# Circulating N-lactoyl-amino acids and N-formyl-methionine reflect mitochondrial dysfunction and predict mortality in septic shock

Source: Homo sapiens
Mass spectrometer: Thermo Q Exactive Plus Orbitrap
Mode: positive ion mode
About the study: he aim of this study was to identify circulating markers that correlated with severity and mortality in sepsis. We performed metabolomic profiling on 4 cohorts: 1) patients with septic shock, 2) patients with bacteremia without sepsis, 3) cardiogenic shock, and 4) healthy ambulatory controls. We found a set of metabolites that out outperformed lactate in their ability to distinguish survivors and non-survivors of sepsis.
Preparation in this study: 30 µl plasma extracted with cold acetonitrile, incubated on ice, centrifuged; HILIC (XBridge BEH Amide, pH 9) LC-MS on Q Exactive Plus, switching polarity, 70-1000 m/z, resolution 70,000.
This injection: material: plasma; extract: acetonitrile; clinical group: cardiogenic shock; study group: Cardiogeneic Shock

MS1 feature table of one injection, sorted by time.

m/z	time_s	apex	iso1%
285.123	101	4.7e5	20
140.107	101	3.0e5	-
179.128	101	2.9e5	-
538.386	101	2.2e5	-
466.329	101	2.2e5	-
104.105	101	1.5e5	-
329.110	101	1.1e5	-
205.086	101	6.4e4	-
548.370	102	5.2e5	28
582.422	102	3.7e5	-
536.370	102	2.1e5	-
602.392	102	1.7e5	-
211.096	102	1.2e5	-
504.344	102	1.1e5	-
464.312	102	9.0e4	-
356.279	103	6.2e5	25
580.408	103	2.7e5	-
185.076	103	1.6e5	-
128.107	103	7.2e4	-
132.102	103	7.2e4	-
344.279	105	8.4e5	17
104.107	105	7.1e5	-
508.339	105	6.4e5	22
528.309	105	5.9e5	37
302.214	105	1.8e5	-
442.352	105	1.3e5	-
130.082	105	1.2e5	-
530.322	105	1.1e5	-
124.333	105	9.3e4	-
166.062	105	7.0e4	-
115.087	105	6.7e4	-
200.996	105	5.4e4	-
519.325	106	7.7e5	-
578.392	106	3.8e5	29
504.308	106	3.6e5	42
124.083	106	3.3e5	-
478.330	106	1.9e5	-
479.333	106	1.7e5	-
146.980	106	6.7e4	-
159.121	107	2.3e5	-
989.655	107	1.4e5	-
116.107	107	9.2e4	-
412.143	107	8.6e4	-
429.377	107	6.4e4	-
202.108	108	1.7e5	-
440.174	108	1.7e5	23
195.113	108	9.5e4	-
448.342	108	8.7e4	-
840.620	108	7.1e4	-
675.542	109	6.6e5	-
175.086	109	6.0e5	-
201.077	109	3.6e5	-
904.590	109	2.4e5	53
308.117	109	1.7e5	-
500.276	109	1.6e5	-
78.173	109	1.5e5	-
759.631	109	1.0e5	-
887.562	109	9.5e4	-
628.537	109	9.4e4	-
329.160	109	9.2e4	-
77.949	109	8.5e4	-
439.191	109	7.6e4	-
78.285	109	6.7e4	-
783.634	109	6.6e4	-
599.503	109	6.4e4	-
414.320	109	6.2e4	-
845.655	109	5.2e4	-
151.024	109	5.0e4	-
154.086	109	4.3e4	-
169.097	109	3.4e4	-
101.035	109	3.3e4	-
283.122	110	8.4e5	10
200.237	110	6.6e5	-
398.326	110	2.7e5	23
371.326	110	1.7e5	-
476.275	110	1.0e5	-
179.118	110	9.7e4	-
464.282	110	9.3e4	-
673.528	110	9.1e4	-
517.330	110	8.4e4	-
123.079	110	7.1e4	-
279.159	110	6.3e4	-
132.044	110	5.4e4	-
171.066	110	5.3e4	-
815.631	110	4.7e4	-
110.071	110	3.7e4	-
225.999	112	5.2e5	10
418.244	112	2.5e5	-
394.295	112	1.6e5	-
354.122	112	1.4e5	-
144.102	112	1.2e5	-
192.159	112	1.1e5	-
819.639	112	7.1e4	-
585.261	112	6.9e4	-
452.276	112	6.2e4	-
832.582	112	4.6e4	-
172.097	112	4.1e4	-
148.039	112	3.7e4	-
370.295	113	6.9e5	24
237.134	113	5.4e5	13
372.310	113	2.0e5	31
162.066	113	1.4e5	-
391.128	113	1.3e5	-
138.091	113	1.1e5	-
122.071	113	9.6e4	-
158.060	113	7.5e4	-
89.071	113	6.6e4	-
330.105	113	6.2e4	-
115.050	113	5.7e4	-
600.281	113	4.6e4	-
573.374	113	4.4e4	-
141.066	113	4.1e4	-
218.092	114	6.1e5	13
137.071	114	5.5e5	-
256.111	114	2.8e5	-
341.165	114	1.6e5	-
145.076	114	1.5e5	-
435.205	114	1.2e5	-
872.768	114	7.5e4	67
725.556	114	7.2e4	-
149.071	114	6.9e4	-
804.550	114	6.1e4	-
582.295	114	3.9e4	-
898.782	114	3.8e4	-
110.060	114	3.6e4	-
796.524	114	3.2e4	-
581.238	115	2.7e5	-
874.784	115	2.2e5	56
173.071	115	1.2e5	-
337.142	115	7.0e4	-
159.113	115	5.1e4	-
902.813	115	5.0e4	-
95.085	115	4.9e4	-
297.138	117	5.0e5	17
550.386	117	1.8e5	-
876.798	117	1.5e5	57
190.089	117	6.7e4	-
482.148	117	6.1e4	-
345.231	117	6.0e4	-
419.248	117	5.8e4	-
848.768	117	5.6e4	-
227.175	117	5.4e4	-
161.018	117	4.5e4	-
331.205	117	4.0e4	-
100.039	117	3.4e4	-
195.123	118	5.2e5	9
239.149	118	3.9e5	11
256.175	118	1.4e5	-
144.982	118	1.3e5	-
146.071	118	6.4e4	-
142.086	118	6.2e4	-
430.154	118	5.1e4	-
184.169	118	4.0e4	-
917.824	118	3.9e4	-
112.050	118	3.9e4	-
327.201	118	3.8e4	-
170.071	118	3.6e4	-
118.086	119	7.4e5	-
566.321	119	2.0e5	32
432.280	119	1.7e5	-
300.201	119	1.7e5	-
560.310	119	9.5e4	-
562.327	119	8.3e4	-
413.130	119	6.6e4	-
117.102	119	4.2e4	-
673.527	119	3.8e4	-
174.112	120	3.1e5	10
388.253	120	2.9e5	17
207.113	120	1.1e5	-
602.392	120	8.8e4	-
571.358	120	7.8e4	-
331.089	120	5.4e4	-
133.086	120	4.9e4	-
329.005	120	4.8e4	-
583.427	120	4.8e4	-
344.227	121	3.0e5	-
369.165	121	2.0e5	19
283.175	121	9.7e4	-
245.103	121	9.4e4	-
253.129	121	9.2e4	-
165.066	121	9.1e4	-
206.138	121	8.7e4	-
89.060	121	6.3e4	-
282.110	121	6.1e4	-
96.055	121	4.5e4	-
114.066	121	4.0e4	-
482.294	121	3.5e4	-
556.398	121	3.3e4	-
243.181	123	1.1e5	-
125.107	123	8.9e4	-
392.287	123	4.4e4	-
151.096	124	4.4e5	14
281.160	124	1.9e5	20
476.305	124	1.3e5	-
168.123	124	1.2e5	-
404.174	124	1.2e5	-
266.172	124	7.5e4	-
900.799	124	5.8e4	-
352.165	124	5.6e4	-
124.039	124	4.5e4	-
